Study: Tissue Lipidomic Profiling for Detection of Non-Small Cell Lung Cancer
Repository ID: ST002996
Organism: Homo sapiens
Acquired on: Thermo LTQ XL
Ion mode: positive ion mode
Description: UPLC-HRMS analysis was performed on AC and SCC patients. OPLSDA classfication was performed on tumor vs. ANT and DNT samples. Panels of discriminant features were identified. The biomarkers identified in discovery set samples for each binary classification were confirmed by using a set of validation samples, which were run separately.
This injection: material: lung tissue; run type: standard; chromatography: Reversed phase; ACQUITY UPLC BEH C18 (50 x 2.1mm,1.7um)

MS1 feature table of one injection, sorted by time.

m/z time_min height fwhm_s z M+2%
195.138 3.71 1.1e5 92 - -
291.272 3.71 1.1e5 31 - -
259.134 3.71 1.0e5 20 - -
123.081 3.71 9.3e4 14 - -
600.468 3.71 7.7e4 6 - -
184.986 3.71 7.5e4 9 - -
707.517 3.73 3.5e5 6 - -
463.425 3.73 2.4e5 6 - -
685.535 3.73 2.2e5 5 - -
361.365 3.73 1.1e5 9 - -
394.308 3.73 9.3e4 8 - -
166.086 3.73 9.0e4 18 - -
269.247 3.73 7.3e4 16 - -
322.295 3.75 1.3e5 281 - -
514.483 3.75 1.2e5 7 - -
294.243 3.75 9.6e4 14 - -
636.900 3.77 1.3e5 77 - -
314.269 3.77 9.7e4 9 - -
627.216 3.77 8.4e4 8 - -
770.614 3.79 3.6e5 57 - -
556.442 3.79 1.4e5 217 - -
167.107 3.79 1.3e5 139 - -
320.316 3.79 9.7e4 39 - -
466.535 3.81 1.1e5 12 - -
142.086 3.81 9.3e4 8 - -
628.194 3.81 9.2e4 11 - -
120.056 3.81 8.6e4 24 - -
406.301 3.83 1.6e5 130 - -
792.596 3.83 1.4e5 54 - -
365.082 3.83 1.3e5 21 - -
383.331 3.83 1.2e5 97 - -
145.050 3.83 1.2e5 99 - -
220.106 3.83 9.9e4 13 - -
473.265 3.83 9.3e4 8 - -
489.398 3.83 8.9e4 18 - -
537.166 3.83 8.7e4 9 - -
155.081 3.83 7.4e4 14 - -
279.232 3.85 1.7e5 333 - -
172.170 3.85 1.2e5 92 - -
387.357 3.85 8.6e4 7 - -
